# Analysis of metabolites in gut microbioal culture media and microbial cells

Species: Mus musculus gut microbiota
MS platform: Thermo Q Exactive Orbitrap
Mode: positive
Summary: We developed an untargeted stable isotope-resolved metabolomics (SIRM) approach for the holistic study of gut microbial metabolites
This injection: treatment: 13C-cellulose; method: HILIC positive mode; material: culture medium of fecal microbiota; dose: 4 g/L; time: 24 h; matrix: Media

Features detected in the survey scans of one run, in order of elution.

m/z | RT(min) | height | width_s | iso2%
487.2137 | 11.01 | 2.3e6 | 11 | 4
249.1441 | 11.01 | 4.9e5 | 16 | -
147.1401 | 11.03 | 1.4e6 | 6 | -
248.6162 | 11.03 | 1.1e6 | 19 | -
361.9848 | 11.06 | 2.4e6 | 19 | 18
218.1245 | 11.06 | 9.8e5 | 13 | -
279.6856 | 11.06 | 8.0e5 | 37 | -
392.1114 | 11.08 | 4.9e6 | 11 | -
437.1693 | 11.08 | 3.6e6 | 11 | 4
509.1903 | 11.08 | 1.2e6 | 10 | -
244.1288 | 11.08 | 8.5e5 | 11 | -
228.0612 | 11.10 | 6.7e5 | 11 | -
329.1562 | 11.13 | 1.7e6 | 11 | -
331.1606 | 11.13 | 1.2e6 | 13 | -
309.0745 | 11.13 | 5.9e5 | 13 | -
262.1392 | 11.13 | 5.0e5 | 13 | -
427.9446 | 11.15 | 2.3e6 | 11 | 28
457.2144 | 11.15 | 1.3e6 | 13 | -
455.9757 | 11.15 | 7.2e5 | 13 | -
497.1723 | 11.15 | 7.0e5 | 11 | -
349.1711 | 11.15 | 6.7e5 | 11 | -
167.1178 | 11.15 | 5.2e5 | 30 | -
129.1104 | 11.18 | 2.0e6 | 6 | -
270.1190 | 11.20 | 5.2e5 | 10 | -
227.0660 | 11.20 | 5.0e5 | 11 | -
448.9625 | 11.22 | 2.7e6 | 10 | 20
373.1822 | 11.22 | 1.8e6 | 11 | -
408.0266 | 11.22 | 1.2e6 | 11 | 15
88.1126 | 11.22 | 7.4e5 | 34 | -
290.1453 | 11.22 | 6.9e5 | 11 | -
388.0722 | 11.22 | 6.7e5 | 10 | -
260.1423 | 11.22 | 5.1e5 | 24 | -
308.6554 | 11.25 | 5.2e5 | 11 | -
104.1073 | 11.27 | 6.1e5 | 24 | -
359.1663 | 11.30 | 1.3e6 | 14 | -
145.1264 | 11.30 | 1.1e6 | 20 | -
399.0339 | 11.34 | 2.3e6 | 11 | -
138.0913 | 11.34 | 1.7e6 | 106 | -
133.1245 | 11.34 | 8.2e5 | 14 | -
333.1761 | 11.34 | 8.1e5 | 10 | -
319.1604 | 11.34 | 6.7e5 | 13 | -
122.0635 | 11.37 | 4.7e6 | 13 | 6
408.1063 | 11.37 | 7.7e5 | 13 | -
105.0372 | 11.39 | 2.4e6 | 16 | 5
301.1500 | 11.39 | 1.1e6 | 11 | -
135.1015 | 11.39 | 9.9e5 | 240 | -
228.1703 | 11.39 | 5.4e5 | 36 | -
86.0970 | 11.41 | 1.5e6 | 21 | -
219.1336 | 11.41 | 8.7e5 | 13 | -
272.1348 | 11.41 | 8.1e5 | 11 | -
118.1228 | 11.41 | 6.8e5 | 24 | -
113.1075 | 11.44 | 8.1e5 | 50 | -
145.1412 | 11.44 | 7.6e5 | 20 | -
146.1306 | 11.46 | 2.2e6 | 21 | -
133.1245 | 11.46 | 1.5e6 | 7 | -
233.1878 | 11.46 | 1.3e6 | 21 | -
145.1797 | 11.46 | 7.4e5 | 17 | -
145.0855 | 11.46 | 6.5e5 | 13 | -
145.1287 | 11.49 | 2.1e6 | 17 | -
128.0707 | 11.49 | 6.4e5 | 37 | -
230.0954 | 11.49 | 5.3e5 | 13 | -
231.1811 | 11.51 | 1.6e6 | 17 | -
337.1709 | 11.51 | 5.2e5 | 11 | -
133.1246 | 11.53 | 1.6e6 | 14 | -
378.9459 | 11.53 | 6.8e5 | 13 | -
361.9846 | 11.56 | 1.9e6 | 11 | 17
277.1501 | 11.56 | 1.6e6 | 11 | -
309.1649 | 11.56 | 7.7e5 | 17 | -
205.1005 | 11.56 | 6.3e5 | 10 | -
400.0291 | 11.58 | 1.3e6 | 11 | -
101.0600 | 11.60 | 4.6e6 | 16 | -
122.0635 | 11.60 | 3.7e6 | 16 | -
129.1104 | 11.63 | 1.9e6 | 9 | -
331.1604 | 11.63 | 1.7e6 | 13 | -
424.0036 | 11.70 | 3.5e6 | 23 | 18
147.1127 | 11.70 | 2.0e6 | 17 | -
272.1963 | 11.70 | 1.1e6 | 26 | -
259.0742 | 11.70 | 6.7e5 | 11 | -
300.1945 | 11.70 | 6.1e5 | 47 | -
272.9372 | 11.72 | 1.6e6 | 23 | 16
363.1502 | 11.72 | 5.0e5 | 13 | -
329.1561 | 11.75 | 1.7e6 | 11 | -
270.1919 | 11.75 | 1.0e6 | 47 | -
308.6553 | 11.77 | 1.3e6 | 13 | -
149.1469 | 11.77 | 5.4e5 | 13 | -
487.2136 | 11.80 | 6.5e5 | 11 | 18
135.0916 | 11.82 | 9.3e5 | 34 | -
437.2418 | 11.82 | 7.7e5 | 24 | -
118.1228 | 11.82 | 6.7e5 | 14 | -
505.0901 | 11.82 | 6.1e5 | 11 | 17
462.0482 | 11.82 | 5.3e5 | 13 | -
153.1021 | 11.84 | 2.3e6 | 24 | -
123.0918 | 11.84 | 1.2e6 | 64 | -
383.0027 | 11.84 | 9.2e5 | 14 | 12
189.1595 | 11.84 | 9.0e5 | 26 | -
161.1283 | 11.84 | 7.8e5 | 19 | -
343.1129 | 11.89 | 2.1e6 | 11 | -
118.1228 | 11.89 | 6.1e5 | 7 | -
227.1519 | 11.89 | 5.9e5 | 26 | -
121.0649 | 11.91 | 1.4e6 | 7 | -
104.1074 | 11.96 | 2.5e6 | 11 | -
138.0913 | 11.96 | 2.1e6 | 23 | -
211.1439 | 11.96 | 5.2e5 | 6 | -
209.1283 | 11.99 | 1.8e6 | 27 | -
359.1665 | 11.99 | 1.7e6 | 11 | -
242.1607 | 11.99 | 1.3e6 | 23 | -
90.0918 | 11.99 | 8.0e5 | 37 | -
146.1650 | 11.99 | 7.4e5 | 40 | -
169.0858 | 11.99 | 6.1e5 | 153 | -
158.1650 | 11.99 | 5.3e5 | 46 | -
101.0601 | 12.01 | 3.8e6 | 7 | -
227.1388 | 12.01 | 7.0e5 | 26 | -
128.0706 | 12.01 | 6.0e5 | 46 | -
89.1078 | 12.03 | 3.9e6 | 13 | -
423.2262 | 12.03 | 5.3e5 | 9 | -
104.1073 | 12.06 | 3.7e6 | 14 | -
138.0912 | 12.06 | 2.7e6 | 39 | -
368.9557 | 12.06 | 6.5e5 | 9 | -
378.0957 | 12.08 | 5.7e5 | 9 | -
307.0588 | 12.11 | 3.2e6 | 10 | 5
259.0742 | 12.11 | 8.8e5 | 10 | -
346.9739 | 12.13 | 1.6e6 | 10 | 19
321.0745 | 12.13 | 1.1e6 | 11 | -
408.0264 | 12.13 | 7.2e5 | 10 | 15
122.9392 | 12.13 | 5.5e5 | 11 | -
176.0010 | 12.13 | 5.2e5 | 16 | -
131.1179 | 12.15 | 5.3e6 | 7 | -
121.0649 | 12.15 | 5.1e6 | 13 | -
213.0981 | 12.15 | 2.0e6 | 27 | -
133.0277 | 12.15 | 1.9e6 | 4 | -
476.1865 | 12.15 | 5.1e5 | 9 | -
386.1773 | 12.18 | 5.1e5 | 10 | -
200.9911 | 12.20 | 2.1e6 | 10 | 8
248.0213 | 12.20 | 5.1e5 | 10 | -
89.1078 | 12.22 | 2.2e6 | 9 | -
217.9936 | 12.22 | 1.9e6 | 11 | 8
116.0982 | 12.22 | 1.4e6 | 6 | -
239.1386 | 12.22 | 8.2e5 | 152 | -
115.0948 | 12.25 | 4.8e5 | 6 | -
76.0763 | 12.27 | 6.9e5 | 6 | -
121.0649 | 12.30 | 5.7e6 | 9 | -
129.0917 | 12.30 | 1.9e6 | 21 | -
134.1278 | 12.30 | 1.3e6 | 6 | -
401.0133 | 12.30 | 1.1e6 | 9 | -
435.0373 | 12.30 | 7.4e5 | 10 | -
389.9795 | 12.30 | 6.1e5 | 14 | 22
374.1187 | 12.30 | 4.8e5 | 11 | -
147.1151 | 12.34 | 5.8e5 | 19 | -
430.0763 | 12.34 | 5.1e5 | 10 | -
398.2058 | 12.37 | 6.4e5 | 14 | -
72.0451 | 12.39 | 6.2e5 | 7 | -
76.0763 | 12.42 | 4.1e6 | 9 | -
131.1581 | 12.42 | 1.1e6 | 9 | -
337.1709 | 12.42 | 6.3e5 | 16 | -
172.1442 | 12.44 | 1.1e6 | 17 | -
114.0863 | 12.44 | 8.3e5 | 24 | -
118.1227 | 12.44 | 7.8e5 | 20 | -
158.1287 | 12.44 | 6.2e5 | 14 | -
133.0837 | 12.44 | 5.2e5 | 6 | -
342.2048 | 12.44 | 5.0e5 | 6 | -
133.1167 | 12.46 | 6.0e5 | 11 | -
123.0806 | 12.46 | 5.9e5 | 147 | -
134.1305 | 12.46 | 5.2e5 | 10 | -
218.1284 | 12.49 | 1.2e6 | 33 | -
133.1189 | 12.51 | 3.3e6 | 14 | -
213.1354 | 12.51 | 1.3e6 | 26 | -
74.0517 | 12.53 | 5.9e5 | 13 | -
131.1078 | 12.56 | 9.4e5 | 13 | -
124.0759 | 12.56 | 6.0e5 | 14 | -
131.1289 | 12.56 | 5.7e5 | 6 | -
99.0920 | 12.58 | 5.3e5 | 9 | -
131.1580 | 12.61 | 3.6e6 | 13 | -
131.0761 | 12.61 | 2.1e6 | 10 | -
114.0872 | 12.61 | 2.0e6 | 19 | -
133.1654 | 12.61 | 1.4e6 | 14 | -
114.1239 | 12.61 | 8.7e5 | 11 | -
577.4552 | 12.70 | 9.2e5 | 19 | -
114.0980 | 12.70 | 5.5e5 | 16 | -
131.0779 | 12.72 | 3.9e6 | 20 | -
131.1051 | 12.72 | 1.4e6 | 20 | -
183.1126 | 12.72 | 1.2e6 | 23 | -
216.0849 | 12.72 | 6.0e5 | 7 | -
131.1245 | 12.75 | 3.8e6 | 33 | -
131.1274 | 12.75 | 1.5e6 | 20 | -
115.0887 | 12.75 | 1.3e6 | 29 | -
134.1215 | 12.77 | 3.7e6 | 38 | -
72.0451 | 12.77 | 2.6e6 | 17 | -
109.0763 | 12.77 | 7.7e5 | 17 | -
133.1190 | 12.80 | 4.4e6 | 19 | -
131.1590 | 12.80 | 3.0e6 | 9 | -
114.0874 | 12.80 | 2.3e6 | 27 | -
159.1399 | 12.80 | 5.4e5 | 14 | -
153.0996 | 12.82 | 1.5e6 | 27 | -
261.2278 | 12.82 | 6.8e5 | 16 | -
131.1095 | 12.84 | 2.3e6 | 23 | -
102.0827 | 12.84 | 1.5e6 | 24 | -
73.0848 | 12.84 | 1.1e6 | 36 | -
116.0940 | 12.84 | 9.5e5 | 14 | -
119.1090 | 12.87 | 2.1e6 | 26 | -
133.0835 | 12.87 | 1.4e6 | 20 | -
